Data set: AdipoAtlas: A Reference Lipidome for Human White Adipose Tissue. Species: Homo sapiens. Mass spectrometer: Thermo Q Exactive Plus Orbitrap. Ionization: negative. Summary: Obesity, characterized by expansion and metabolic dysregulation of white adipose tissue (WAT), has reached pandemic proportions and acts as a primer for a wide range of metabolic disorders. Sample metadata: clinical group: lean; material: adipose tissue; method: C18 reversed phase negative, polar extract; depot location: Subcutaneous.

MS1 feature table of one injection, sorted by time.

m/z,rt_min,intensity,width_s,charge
213.015,1.09,5.1e5,10,-
115.040,1.09,3.0e5,21,-
103.040,1.09,1.9e5,13,-
145.050,1.09,1.5e5,15,-
826.853,1.09,9.6e4,9,-
274.962,1.09,9.5e4,14,-
157.050,1.09,9.1e4,19,-
204.124,1.09,8.3e4,14,-
384.250,1.09,7.9e4,13,-
179.057,1.09,4.7e4,9,-
181.050,1.09,4.3e4,15,-
147.066,1.10,3.3e5,12,-
260.069,1.10,1.5e5,10,-
215.092,1.10,1.5e5,15,-
115.021,1.10,1.1e5,9,-
183.066,1.10,7.0e4,18,-
195.066,1.10,6.4e4,17,-
241.125,1.10,6.2e4,10,-
185.043,1.10,5.4e4,11,-
700.911,1.10,4.2e4,9,-
308.877,1.10,3.4e4,4,-
159.066,1.11,1.6e5,14,-
127.040,1.11,8.5e4,18,-
203.092,1.11,7.5e4,13,-
632.923,1.11,7.0e4,9,-
126.031,1.11,6.8e4,10,-
189.077,1.11,5.3e4,13,-
216.062,1.11,4.4e4,10,-
159.939,1.11,4.1e4,14,-
211.059,1.11,3.9e4,8,-
271.166,1.11,3.6e4,12,-
129.055,1.11,3.7e5,21,-
201.077,1.11,8.8e4,15,-
306.879,1.11,8.8e4,7,-
125.061,1.11,4.4e4,11,-
247.118,1.11,3.7e4,15,-
135.010,1.11,3.7e4,12,-
196.025,1.12,6.0e5,8,1
171.066,1.12,1.8e5,15,-
161.082,1.12,1.7e5,12,-
217.108,1.12,1.2e5,15,-
261.935,1.12,9.9e4,10,-
304.881,1.12,8.0e4,7,-
146.025,1.12,5.6e4,15,-
205.108,1.12,3.8e4,10,-
262.929,1.13,6.1e5,11,1
170.036,1.13,1.9e5,9,-
227.038,1.13,5.7e4,11,-
164.036,1.13,4.7e4,4,-
588.824,1.13,4.3e4,8,-
273.134,1.13,4.1e4,13,-
162.019,1.13,3.8e4,11,-
117.055,1.14,2.9e5,11,-
496.949,1.14,9.8e4,13,-
171.947,1.14,9.7e4,17,-
122.033,1.14,9.2e4,15,-
255.085,1.14,7.7e4,11,-
734.827,1.14,6.0e4,10,-
227.092,1.14,5.8e4,5,-
127.076,1.14,4.7e4,18,-
802.815,1.14,4.6e4,8,-
260.932,1.15,9.9e5,11,-
180.016,1.15,1.4e5,10,-
598.853,1.15,1.2e5,10,-
229.108,1.15,9.2e4,12,-
188.101,1.15,8.8e4,10,-
564.936,1.15,7.9e4,12,-
259.118,1.15,5.3e4,10,-
257.103,1.15,5.2e4,8,-
392.895,1.15,4.3e4,12,-
153.055,1.15,3.9e4,19,-
172.098,1.15,3.8e4,10,-
143.071,1.16,2.9e5,16,1
167.071,1.16,1.2e5,12,-
135.045,1.16,7.6e4,11,-
183.004,1.16,6.1e4,17,-
718.855,1.16,4.8e4,6,-
261.134,1.16,3.6e4,12,-
199.097,1.17,2.1e5,12,-
137.024,1.17,1.8e5,15,-
582.880,1.17,1.1e5,8,-
155.071,1.17,1.0e5,16,-
666.840,1.17,9.7e4,8,-
197.082,1.17,7.4e4,19,-
245.139,1.17,6.5e4,13,-
193.090,1.17,5.5e4,17,-
188.111,1.17,5.4e4,10,-
186.113,1.17,4.1e4,12,-
165.029,1.17,3.7e4,10,-
214.145,1.17,3.5e4,9,-
388.996,1.17,5.7e5,7,1
151.040,1.17,2.2e5,13,1
530.865,1.17,1.5e5,11,-
514.893,1.17,1.4e5,8,-
243.123,1.17,1.1e5,15,-
139.076,1.17,8.2e4,10,-
164.037,1.17,7.6e4,7,-
650.868,1.17,6.2e4,8,-
272.959,1.17,4.8e4,11,-
386.858,1.17,4.4e4,13,-
163.040,1.17,3.5e4,13,-
398.886,1.17,3.5e4,11,-
394.890,1.18,7.7e5,12,1
207.059,1.18,1.0e5,8,-
367.158,1.18,1.0e5,17,-
236.078,1.18,8.8e4,10,-
257.139,1.18,6.4e4,17,-
181.087,1.18,6.1e4,12,-
179.071,1.18,5.7e4,12,-
193.087,1.18,4.6e4,11,-
219.123,1.18,4.4e4,10,-
202.116,1.18,3.9e4,13,-
187.097,1.19,8.7e5,11,-
131.071,1.19,7.4e5,10,1
325.058,1.19,2.5e5,6,1
185.082,1.19,2.5e5,19,-
198.041,1.19,1.4e5,12,-
446.905,1.19,1.3e5,8,-
270.961,1.19,1.1e5,9,-
231.123,1.19,9.2e4,13,-
199.059,1.19,8.7e4,11,-
362.941,1.19,7.8e4,11,-
386.980,1.19,5.4e4,7,-
208.072,1.19,5.0e4,10,-
464.878,1.19,4.3e4,10,-
452.849,1.19,3.9e4,9,-
458.879,1.19,3.6e4,6,-
163.033,1.20,7.9e5,9,-
175.097,1.20,2.1e5,11,1
165.068,1.20,1.3e5,14,-
144.045,1.20,1.3e5,9,-
228.969,1.20,7.9e4,10,-
241.108,1.20,4.8e4,18,-
165.031,1.20,3.9e4,8,-
245.956,1.20,3.9e4,7,-
433.875,1.20,3.5e4,8,-
206.972,1.21,9.7e5,5,-
262.958,1.22,4.6e4,8,-
226.971,1.23,1.6e5,11,1
213.113,1.23,1.1e5,15,-
219.059,1.23,8.0e4,9,-
168.030,1.23,6.2e4,13,-
322.904,1.23,4.5e4,19,-
201.113,1.23,2.8e5,15,-
189.113,1.23,2.0e5,11,-
239.129,1.23,6.6e4,13,-
369.174,1.23,6.0e4,13,-
227.092,1.23,5.3e4,4,-
365.888,1.23,5.1e4,12,-
255.124,1.23,4.0e4,17,-
211.097,1.24,8.5e4,18,-
225.113,1.24,8.1e4,16,-
422.957,1.24,5.6e4,8,-
157.087,1.25,2.4e5,15,-
177.049,1.25,7.6e4,11,-
193.050,1.25,5.3e4,11,-
146.090,1.26,1.1e5,8,-
228.160,1.26,7.2e4,8,-
222.984,1.26,6.6e4,58,-
424.954,1.26,3.9e4,9,-
209.039,1.27,3.2e5,10,-
183.102,1.27,2.5e5,11,-
189.017,1.27,3.6e4,10,-
252.073,1.27,3.5e4,9,-
159.102,1.28,4.1e5,22,1
215.129,1.28,9.8e4,20,-
182.021,1.28,6.2e4,16,-
209.085,1.28,5.1e4,8,-
138.019,1.29,6.7e5,11,1
213.074,1.29,1.3e5,9,-
150.002,1.29,1.3e5,9,-
227.129,1.29,1.2e5,14,-
358.830,1.29,6.3e4,7,-
362.826,1.29,5.0e4,7,-
306.937,1.29,4.2e4,11,-
147.942,1.29,3.8e4,40,-
230.961,1.30,5.8e4,10,-
228.009,1.30,4.9e4,7,-
185.118,1.31,1.4e5,14,-
360.828,1.31,8.4e4,8,-
209.095,1.31,7.0e4,15,-
320.953,1.32,5.3e4,8,-
173.118,1.33,3.8e5,12,1
310.163,1.33,7.3e4,10,-
203.129,1.33,6.7e4,16,-
223.054,1.34,3.7e5,10,-
197.118,1.34,4.8e4,20,-
540.821,1.34,3.4e4,25,-
472.833,1.35,7.3e4,42,-
332.859,1.35,4.2e4,52,-
419.015,1.35,3.7e4,19,-
165.979,1.36,2.3e5,11,-
308.863,1.36,4.6e4,34,-
312.990,1.37,6.4e4,10,-
224.058,1.37,4.3e4,9,-
102.949,1.38,4.1e5,128,-
144.943,1.38,8.1e4,125,-
141.092,1.38,6.1e4,15,-
267.002,1.39,2.0e5,10,-
162.025,1.39,1.7e5,8,-
